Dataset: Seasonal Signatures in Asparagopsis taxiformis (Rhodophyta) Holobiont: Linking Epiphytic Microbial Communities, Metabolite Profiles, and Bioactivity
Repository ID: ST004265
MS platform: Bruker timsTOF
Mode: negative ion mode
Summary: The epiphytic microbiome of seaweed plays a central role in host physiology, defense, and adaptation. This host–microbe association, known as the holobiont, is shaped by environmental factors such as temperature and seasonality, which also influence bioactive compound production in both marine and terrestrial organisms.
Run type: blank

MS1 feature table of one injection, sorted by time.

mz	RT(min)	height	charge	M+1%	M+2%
162.960	0.36	1.2e3	-	-	-
410.823	0.50	1.3e3	-	-	-
172.843	0.52	1.5e3	-	-	-
540.811	0.57	1.3e3	-	-	-
436.845	0.60	1.4e3	-	-	-
370.873	0.60	1.4e3	-	-	-
244.906	0.62	1.6e3	-	-	-
308.885	0.64	1.3e3	-	-	-
361.868	0.67	1.2e3	-	-	-
142.996	0.69	1.4e3	-	-	-
264.926	0.72	1.5e3	-	-	-
201.026	0.79	1.4e3	-	-	-
134.924	0.84	1.2e3	-	-	-
118.952	1.08	1.3e3	-	-	-
204.913	1.25	1.4e3	-	-	-
114.934	1.31	1.3e3	-	-	-
224.916	1.41	1.2e3	-	-	-
204.971	1.43	1.1e3	-	-	-
306.898	1.60	1.5e3	-	-	-
262.908	1.61	1.5e3	-	-	-
142.996	1.72	1.4e3	-	-	-
176.896	1.85	1.2e3	-	-	-
264.926	1.91	1.4e3	-	-	-
140.978	1.92	1.2e3	-	-	-
234.976	2.06	1.4e3	-	-	-
140.978	2.13	1.3e3	-	-	-
306.898	2.16	1.5e3	-	-	-
434.844	2.23	1.4e3	-	-	-
264.926	2.30	1.4e3	-	-	-
262.908	2.44	1.4e3	-	-	-
434.844	2.54	1.3e3	-	-	-
142.996	2.59	1.2e3	-	-	-
234.976	2.63	1.5e3	-	-	-
262.908	2.73	1.4e3	-	-	-
434.845	2.83	1.3e3	-	-	-
346.850	2.93	1.3e3	-	-	-
264.926	3.02	1.4e3	-	-	-
204.971	3.14	1.1e3	-	-	-
204.914	3.17	1.4e3	-	-	-
140.978	3.21	1.2e3	-	-	-
174.993	3.26	1.5e3	-	-	-
262.908	3.29	1.2e3	-	-	-
500.815	3.38	1.3e3	-	-	-
350.871	3.45	1.2e3	-	-	-
272.884	3.46	1.3e3	-	-	-
204.971	3.48	1.3e3	-	-	-
270.943	3.53	1.4e3	-	-	-
116.951	3.58	1.1e3	-	-	-
452.812	3.64	1.2e3	-	-	-
143.916	3.72	1.5e3	-	-	-
246.930	3.74	1.3e3	-	-	-
244.906	3.77	1.4e3	-	-	-
143.916	3.86	1.4e3	-	-	-
114.934	3.88	1.3e3	-	-	-
361.867	3.89	1.4e3	-	-	-
308.885	4.00	1.5e3	-	-	-
116.951	4.00	1.3e3	-	-	-
246.930	4.08	1.5e3	-	-	-
452.813	4.08	1.4e3	-	-	-
264.909	4.10	1.2e3	-	-	-
414.849	4.30	1.3e3	-	-	-
116.951	4.36	1.3e3	-	-	-
264.908	4.41	1.3e3	-	-	-
347.887	4.46	1.2e3	-	-	-
246.942	4.49	1.1e3	-	-	-
370.888	4.51	1.3e3	-	-	-
452.813	4.53	1.4e3	-	-	-
308.885	4.66	1.5e3	-	-	-
172.843	4.72	1.2e3	-	-	-
142.996	4.75	1.4e3	-	-	-
397.860	4.78	1.5e3	-	-	-
381.868	4.78	1.3e3	-	-	-
235.905	4.82	1.4e3	-	-	-
264.908	4.82	1.1e3	-	-	-
346.851	4.87	1.3e3	-	-	-
450.819	4.92	1.4e3	-	-	-
372.862	4.92	1.3e3	-	-	-
452.814	4.92	1.3e3	-	-	-
410.826	5.01	1.2e3	-	-	-
370.874	5.04	1.1e3	-	-	-
264.908	5.08	1.1e3	-	-	-
416.900	5.16	1.5e3	-	-	-
343.063	5.20	1.5e3	-	-	-
450.840	5.20	1.4e3	-	-	-
118.952	5.22	1.2e3	-	-	-
472.988	5.27	1.2e3	-	-	-
341.045	5.29	1.6e3	-	-	-
416.900	5.31	1.3e3	-	-	-
524.165	5.43	1.5e3	-	-	-
540.809	5.43	1.2e3	-	-	-
172.843	5.59	1.3e3	-	-	-
346.850	5.59	1.1e3	-	-	-
246.931	5.67	1.4e3	-	-	-
410.826	5.79	1.6e3	-	-	-
361.870	5.79	1.3e3	-	-	-
436.842	5.83	1.3e3	-	-	-
372.863	5.86	1.3e3	-	-	-
370.874	5.91	1.1e3	-	-	-
503.824	5.93	1.3e3	-	-	-
482.872	5.93	1.1e3	-	-	-
410.826	5.96	1.4e3	-	-	-
523.821	5.98	1.3e3	-	-	-
237.099	6.00	1.3e3	-	-	-
564.794	6.02	1.4e3	-	-	-
556.800	6.05	1.4e3	-	-	-
245.155	6.05	1.3e3	-	-	-
628.772	6.07	1.3e3	-	-	-
556.802	6.14	1.4e3	-	-	-
176.896	6.14	1.3e3	-	-	-
528.807	6.15	1.1e3	-	-	-
564.793	6.20	1.4e3	-	-	-
580.813	6.22	1.3e3	-	-	-
450.823	6.26	1.4e3	-	-	-
474.849	6.34	1.1e3	-	-	-
410.826	6.39	1.1e3	-	-	-
824.726	6.41	1.3e3	-	-	-
450.833	6.46	1.5e3	-	-	-
350.840	6.50	1.3e3	-	-	-
556.799	6.52	1.5e3	-	-	-
528.805	6.55	1.2e3	-	-	-
390.833	6.55	1.0e3	-	-	-
718.760	6.61	1.3e3	-	-	-
824.724	6.69	1.5e3	-	-	-
255.233	6.73	1.5e3	-	-	-
410.826	6.73	1.3e3	-	-	-
236.106	6.80	1.5e3	-	-	-
425.847	6.82	1.5e3	-	-	-
628.772	6.86	1.2e3	-	-	-
118.927	6.89	1.5e3	-	-	-
368.885	6.91	1.5e3	-	-	-
344.878	7.02	1.5e3	-	-	-
580.813	7.04	1.1e3	-	-	-
154.947	7.07	1.5e3	-	-	-
474.849	7.09	1.5e3	-	-	-
350.839	7.13	1.2e3	-	-	-
359.263	7.14	1.2e3	-	-	-
299.260	7.34	1.4e3	-	-	-
221.155	7.41	1.2e3	-	-	-
195.906	7.52	1.3e3	-	-	-
261.060	7.59	1.5e3	-	-	-
221.155	7.62	1.2e3	-	-	-
405.157	7.69	1.1e3	-	-	-
248.896	7.73	1.5e3	-	-	-
354.860	7.73	1.4e3	-	-	-
299.260	7.81	1.2e3	-	-	-
345.284	7.81	1.1e3	-	-	-
184.968	8.05	1.3e3	-	-	-
641.177	8.11	1.5e3	-	-	-
136.892	8.11	1.2e3	-	-	-
490.271	8.31	1.1e3	-	-	-
144.965	8.33	1.4e3	-	-	-
470.243	8.37	1.4e3	-	-	-
261.060	8.46	1.5e3	-	-	-
118.969	8.63	1.2e3	-	-	-
443.142	8.81	1.2e3	-	-	-
456.271	8.85	1.4e3	-	-	-
655.458	8.88	1.2e3	-	-	-
236.106	8.93	1.4e3	-	-	-
118.970	9.03	1.2e3	-	-	-
530.466	9.05	1.3e3	-	-	-
475.253	9.10	1.5e3	-	-	-
681.322	9.12	1.3e3	-	-	-
152.884	9.15	1.6e3	-	-	-
332.293	9.15	1.5e3	-	-	-
161.101	9.20	1.2e3	-	-	-
357.320	9.25	1.5e3	-	-	-
471.273	9.38	1.5e3	-	-	-
345.283	9.38	1.5e3	-	-	-
704.571	9.38	1.5e3	-	-	-
794.546	9.44	1.6e3	-	-	-
297.244	9.54	1.2e3	-	-	-
457.259	9.72	1.4e3	-	-	-
742.621	9.72	1.4e3	-	-	-
915.599	9.72	1.4e3	-	-	-
456.270	9.81	1.5e3	-	-	-
294.180	9.91	1.2e3	-	-	-
836.560	9.94	1.4e3	-	-	-
429.214	9.94	1.2e3	-	-	-
706.581	10.00	1.2e3	-	-	-
828.594	10.27	1.6e3	-	-	-
429.213	10.46	1.5e3	-	-	-
1207.766	10.46	1.5e3	-	-	-
378.297	10.46	1.5e3	-	-	-
1003.656	10.52	1.4e3	-	-	-
277.183	10.55	1.2e3	-	-	-
347.299	10.55	1.2e3	-	-	-
591.463	10.61	1.5e3	-	-	-
487.366	10.61	1.4e3	-	-	-
468.235	10.71	1.4e3	-	-	-
526.313	10.77	1.5e3	-	-	-
538.396	10.77	1.2e3	-	-	-
311.169	10.77	1.2e3	-	-	-
123.902	10.80	1.5e3	-	-	-
614.358	10.80	1.5e3	-	-	-
740.641	10.80	1.4e3	-	-	-
673.296	10.80	1.4e3	-	-	-
705.477	10.83	1.5e3	-	-	-
757.526	10.83	1.4e3	-	-	-
236.106	10.83	1.4e3	-	-	-
734.592	10.83	1.4e3	-	-	-
